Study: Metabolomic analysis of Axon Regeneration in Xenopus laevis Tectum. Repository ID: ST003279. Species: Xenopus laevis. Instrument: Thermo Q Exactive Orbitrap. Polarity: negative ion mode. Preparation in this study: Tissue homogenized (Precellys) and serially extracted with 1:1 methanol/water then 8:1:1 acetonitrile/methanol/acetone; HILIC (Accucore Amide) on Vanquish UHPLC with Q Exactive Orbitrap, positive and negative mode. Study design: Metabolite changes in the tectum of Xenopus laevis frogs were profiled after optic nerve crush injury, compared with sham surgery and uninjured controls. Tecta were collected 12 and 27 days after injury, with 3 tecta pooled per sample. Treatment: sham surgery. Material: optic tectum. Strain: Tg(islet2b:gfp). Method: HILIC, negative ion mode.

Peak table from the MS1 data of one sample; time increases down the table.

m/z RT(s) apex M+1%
206.0126 167 1.7e4 -
254.0803 167 1.6e4 -
228.9940 167 1.5e4 -
298.0968 167 1.4e4 -
245.9475 167 1.4e4 -
157.8718 167 1.3e4 -
105.9593 167 1.3e4 -
219.0907 167 1.3e4 -
236.0960 167 1.3e4 -
220.8141 167 1.2e4 -
264.1357 167 1.2e4 -
321.1031 167 1.1e4 -
270.0655 167 1.1e4 -
219.8552 167 1.1e4 -
594.3225 167 1.0e4 -
170.8702 167 9.8e3 -
155.9698 167 9.2e3 -
130.9557 167 9.2e3 -
287.1517 167 8.8e3 -
181.8369 167 8.7e3 -
263.1152 167 8.7e3 -
161.8491 167 8.5e3 -
170.0232 167 8.5e3 -
182.8962 167 8.4e3 -
277.1308 167 8.3e3 -
107.9847 167 8.2e3 -
172.8672 167 8.0e3 -
287.0783 167 7.8e3 -
157.8703 167 7.7e3 -
249.9421 167 7.2e3 -
307.9607 167 6.9e3 -
87.7232 167 6.8e3 -
253.8270 167 6.8e3 -
166.0039 167 6.7e3 -
790.5406 167 6.7e3 -
318.0874 167 6.6e3 -
87.7223 167 6.5e3 -
142.8958 167 6.4e3 -
222.8297 167 6.4e3 -
114.0163 167 6.2e3 -
221.8523 167 6.2e3 -
332.9223 167 6.1e3 -
166.8325 167 6.0e3 -
146.9651 167 5.7e3 -
265.1482 167 5.6e3 -
185.0217 167 5.5e3 -
203.8441 167 5.5e3 -
163.8463 167 5.4e3 -
75.0075 167 5.3e3 -
209.0614 167 5.2e3 -
119.9459 167 5.2e3 -
124.9234 167 5.2e3 -
222.8112 167 5.1e3 -
284.0811 167 5.0e3 -
115.0026 167 5.0e3 -
145.9488 167 4.8e3 -
104.9528 167 4.7e3 -
423.2075 167 4.7e3 -
211.8306 167 4.6e3 -
179.8413 167 4.4e3 -
223.8494 167 4.4e3 -
236.0807 167 4.4e3 -
198.0265 167 4.4e3 -
789.4917 167 4.3e3 -
124.9540 167 4.1e3 -
419.2207 167 4.0e3 -
197.7979 167 4.0e3 -
89.0232 167 3.9e3 -
126.9040 167 3.8e3 -
138.0187 167 3.8e3 -
88.0028 167 3.7e3 -
380.9424 167 3.7e3 -
188.9326 167 3.7e3 -
68.9944 168 3.6e4 -
112.9823 168 1.2e4 -
82.9529 169 7.5e4 -
80.9733 169 7.6e3 -
135.0302 171 3.2e4 -
178.9767 172 7.7e4 4
162.8381 173 4.8e4 -
205.8393 174 1.3e5 -
128.9586 174 7.1e4 -
421.2272 174 6.9e4 24
200.8051 174 6.0e4 -
107.9927 174 5.6e4 -
172.0903 174 5.6e4 -
139.0010 174 5.0e4 -
236.0870 174 5.0e4 -
135.9700 174 4.4e4 -
181.0361 174 3.7e4 -
197.8126 174 3.4e4 -
105.0182 174 3.1e4 -
392.1926 174 3.0e4 -
171.0072 174 2.9e4 -
138.8592 174 2.8e4 -
383.1575 174 2.6e4 -
194.9882 174 2.4e4 -
219.0905 174 2.3e4 -
118.0135 174 2.3e4 -
218.8169 174 2.2e4 -
243.7553 174 2.1e4 -
129.9748 174 2.1e4 -
239.7603 174 2.0e4 -
153.9913 174 2.0e4 -
270.0654 174 1.9e4 -
102.9557 174 1.8e4 -
195.8153 174 1.8e4 -
321.1030 174 1.8e4 -
231.0710 174 1.7e4 -
219.8551 174 1.7e4 -
294.9825 174 1.7e4 -
105.9593 174 1.4e4 -
316.9482 174 1.4e4 -
199.8096 174 1.3e4 -
258.9849 174 1.2e4 -
594.3225 174 1.2e4 -
135.0191 174 1.1e4 -
162.9020 174 1.0e4 -
173.0042 174 1.0e4 -
117.0195 174 1.0e4 -
263.1153 174 1.0e4 -
249.0996 174 1.0e4 -
172.1112 174 8.6e3 -
209.0614 174 8.3e3 -
302.0652 174 8.3e3 -
88.0028 174 8.2e3 -
256.8222 174 7.3e3 -
157.9669 174 7.2e3 -
223.8494 174 7.0e3 -
215.8683 174 6.9e3 -
329.1316 174 6.4e3 -
188.8970 174 6.2e3 -
213.9823 174 5.8e3 -
252.0144 174 5.8e3 -
238.0931 174 5.7e3 -
144.0558 174 5.4e3 -
98.9479 174 5.4e3 -
131.9893 174 5.3e3 -
259.0013 174 5.0e3 -
172.9405 174 5.0e3 -
87.7258 174 4.5e3 -
160.0067 174 3.9e3 -
353.0763 174 3.9e3 -
312.9732 176 5.5e3 -
789.5019 176 5.1e3 -
192.9285 177 7.5e3 -
135.0303 178 1.5e5 5
173.0845 178 1.4e5 11
164.8354 178 1.3e5 -
255.8223 178 1.3e5 -
207.8364 178 1.2e5 -
165.0005 178 1.1e5 -
257.8194 178 1.1e5 -
82.9707 178 1.1e5 -
391.1895 178 1.1e5 -
148.0065 178 1.1e5 -
155.8733 178 1.0e5 -
190.9280 178 7.5e4 -
136.8610 178 7.5e4 -
381.1606 178 6.4e4 22
187.8605 178 6.3e4 -
260.1407 178 6.2e4 16
123.9010 178 5.7e4 -
156.0558 178 5.7e4 15
345.1838 178 5.4e4 20
68.9944 178 4.9e4 -
180.9725 178 4.8e4 -
232.1091 178 4.7e4 16
246.1249 178 4.5e4 15
259.8165 178 4.3e4 -
386.0750 178 3.8e4 20
189.8576 178 3.8e4 -
137.0082 178 3.6e4 -
336.0782 178 3.6e4 14
328.1283 178 3.5e4 -
157.8717 178 3.5e4 -
144.9909 178 3.4e4 -
248.9606 178 3.3e4 -
209.8334 178 3.3e4 -
180.8990 178 3.3e4 -
206.0125 178 3.1e4 -
164.0041 178 2.8e4 -
134.0463 178 2.8e4 -
158.8459 178 2.8e4 -
314.1127 178 2.7e4 -
300.0970 178 2.6e4 -
170.8702 178 2.6e4 -
191.0000 178 2.5e4 -
250.1117 178 2.5e4 -
125.8993 178 2.3e4 -
146.9378 178 2.2e4 -
235.9261 178 2.1e4 -
157.8704 178 2.1e4 -
189.9311 178 2.0e4 -
236.0960 178 2.0e4 -
172.8672 178 1.9e4 -
222.0801 178 1.9e4 -
178.8148 178 1.9e4 -
264.1356 178 1.9e4 -
155.9697 178 1.9e4 -
220.8141 178 1.8e4 -
298.0966 178 1.8e4 -
228.9940 178 1.7e4 -
118.0036 178 1.7e4 -
125.8981 178 1.7e4 -
199.7997 178 1.7e4 -
221.8004 178 1.7e4 -
138.0047 178 1.4e4 -
110.9989 178 1.4e4 -
418.0814 178 1.4e4 -
284.0811 178 1.3e4 -
121.0033 178 1.2e4 -
105.9593 178 1.2e4 -
166.8325 178 1.2e4 -
176.8167 178 1.2e4 -
177.8441 178 1.2e4 -
277.1310 178 1.1e4 -
159.8687 178 1.1e4 -
287.1517 178 1.1e4 -
128.9320 178 1.1e4 -
182.9880 178 1.1e4 -
179.8415 178 1.0e4 -
224.8267 178 1.0e4 -
196.9466 178 1.0e4 -
298.9433 178 1.0e4 -
325.1846 178 9.9e3 -
225.7956 178 9.1e3 -
249.9422 178 9.0e3 -
117.0183 178 8.9e3 -
307.9611 178 8.7e3 -
264.9347 178 8.7e3 -
142.8958 178 8.5e3 -
245.7525 178 8.2e3 -
222.8297 178 8.1e3 -
267.9531 178 7.9e3 -
305.9636 178 7.8e3 -
150.9407 178 7.2e3 -
163.8463 178 7.0e3 -
224.0772 178 6.9e3 -
258.8190 178 6.9e3 -
318.0875 178 6.8e3 -
384.9359 178 6.8e3 -
131.0353 178 6.6e3 -
254.0123 178 6.6e3 -
273.8275 178 6.6e3 -
257.0467 178 6.5e3 -
268.1824 178 6.4e3 -
129.0547 178 6.2e3 -
119.9460 178 6.1e3 -
127.8963 178 6.1e3 -
368.0844 178 6.1e3 -
222.8112 178 6.1e3 -
252.1089 178 6.0e3 -
167.9311 178 6.0e3 -
272.0625 178 5.9e3 -
423.2077 178 5.9e3 -
179.8397 178 5.7e3 -
245.7928 178 5.7e3 -
224.8033 178 5.5e3 -
405.2050 178 5.4e3 -
275.8244 178 5.4e3 -
339.2003 178 5.4e3 -
159.8444 178 5.4e3 -
170.0713 178 5.2e3 -
217.8654 178 5.1e3 -
164.1016 178 5.1e3 -
362.9701 178 4.5e3 -
436.0718 178 4.4e3 -
87.7289 178 4.4e3 -
243.7957 178 3.7e3 -
161.0713 178 3.6e3 -
162.9816 179 8.5e4 -
178.9767 179 7.8e4 -
352.0730 179 2.3e4 -
91.0006 179 1.5e4 -
221.8523 179 1.4e4 -
433.2362 179 1.4e4 -
223.7983 179 1.3e4 -
182.8961 179 1.2e4 -
311.1691 179 1.1e4 -
287.0782 179 1.0e4 -
419.2207 179 9.4e3 -
181.8369 179 8.8e3 -
203.8441 179 8.2e3 -
293.1763 179 7.9e3 -
84.9894 179 7.3e3 -
115.0026 179 6.5e3 -
789.5354 179 6.3e3 -
161.8491 179 6.3e3 -
332.9225 179 6.2e3 -
408.1795 179 6.2e3 -
179.9023 179 6.2e3 -
158.0716 179 5.7e3 -
87.7273 179 5.3e3 -
87.7201 179 5.2e3 -
308.1716 179 4.5e3 -
192.0509 179 4.3e3 -
124.9540 179 3.7e3 -
224.9826 180 9.5e3 -
226.9783 180 4.4e3 -
193.8152 181 1.5e5 -
194.9882 181 2.3e4 -
172.0656 181 7.8e3 -
172.1017 181 5.2e3 -
89.0232 181 4.7e3 -
149.0099 181 4.6e3 -
151.0253 182 2.6e4 -
173.0846 183 4.4e4 -
84.9499 183 4.0e4 -
198.8080 184 4.8e4 -
144.9909 184 2.9e4 -
195.8058 184 1.2e4 -
87.7247 184 3.8e3 -
178.9767 185 4.7e4 -
160.8419 185 4.1e4 -
218.0876 186 5.3e3 -
840.5335 186 3.8e3 -
200.1190 189 1.6e5 -
82.9707 189 7.2e4 -
174.0941 189 3.5e4 -
156.0560 189 3.2e4 -
178.9766 189 2.8e4 -
107.9927 189 2.3e4 -
144.9909 189 2.3e4 -
185.0217 189 1.1e4 -
172.1110 189 1.1e4 -
172.0270 189 8.0e3 -
173.0937 189 7.5e3 -
172.0744 189 4.4e3 -
423.2078 189 4.0e3 -
151.0254 190 1.6e5 5
231.9317 190 2.5e4 -
248.9607 190 1.9e4 -
245.9475 190 1.7e4 -
234.9876 190 1.6e4 -
137.0082 190 1.4e4 -
214.0216 190 1.3e4 -
316.9483 190 1.1e4 -
197.0313 190 1.1e4 -
164.0041 190 1.0e4 -
187.0024 190 7.6e3 -
236.9847 190 6.4e3 -
195.0506 190 5.6e3 -
850.5617 190 5.3e3 57
115.0026 190 4.9e3 -
146.9651 190 3.7e3 -
173.0942 191 4.6e3 -
180.9725 194 3.1e4 -
128.9586 195 2.6e4 -
193.8152 195 2.2e4 -
138.8592 195 1.9e4 -
259.9633 196 7.9e3 -
265.0193 196 5.3e3 -
214.1346 202 1.4e5 -
186.1031 202 1.3e5 -
219.0966 202 9.6e4 -
82.9707 202 7.6e4 -
190.9279 202 6.6e4 -
162.8383 202 6.3e4 -
105.0182 202 4.5e4 -
172.0834 202 3.8e4 -
138.8591 202 3.1e4 -
174.0940 202 2.9e4 -
128.9586 202 2.8e4 -
107.9927 202 2.5e4 -
221.8003 202 2.2e4 -
180.8990 202 2.0e4 -
139.0010 202 1.6e4 -
223.7982 202 1.5e4 -
146.9377 202 1.4e4 -
135.9700 202 1.4e4 -
170.8701 202 1.3e4 -
225.7954 202 1.1e4 -
163.0047 202 9.8e3 -
164.0040 202 9.8e3 -
178.8148 202 8.7e3 -
225.8971 202 6.9e3 -
112.9823 202 6.8e3 -
157.8702 202 6.2e3 -
172.0944 202 6.2e3 -
75.0075 202 5.8e3 -
178.9767 207 1.0e5 -
224.9826 207 9.7e3 -
84.9894 207 8.8e3 -
112.9823 207 7.9e3 -
172.0834 208 5.6e4 -
84.9500 210 1.3e5 -
105.0183 210 9.1e4 -
128.9587 210 5.1e4 -
172.0905 210 3.6e4 -
107.9927 210 2.7e4 -
157.8717 210 1.9e4 -
214.0217 210 1.5e4 -
118.0136 210 1.3e4 -
172.0810 210 1.2e4 -
163.0050 210 1.0e4 -
75.0075 210 9.6e3 -
265.0194 210 8.0e3 -
300.0969 210 7.7e3 -
172.0975 210 6.0e3 -
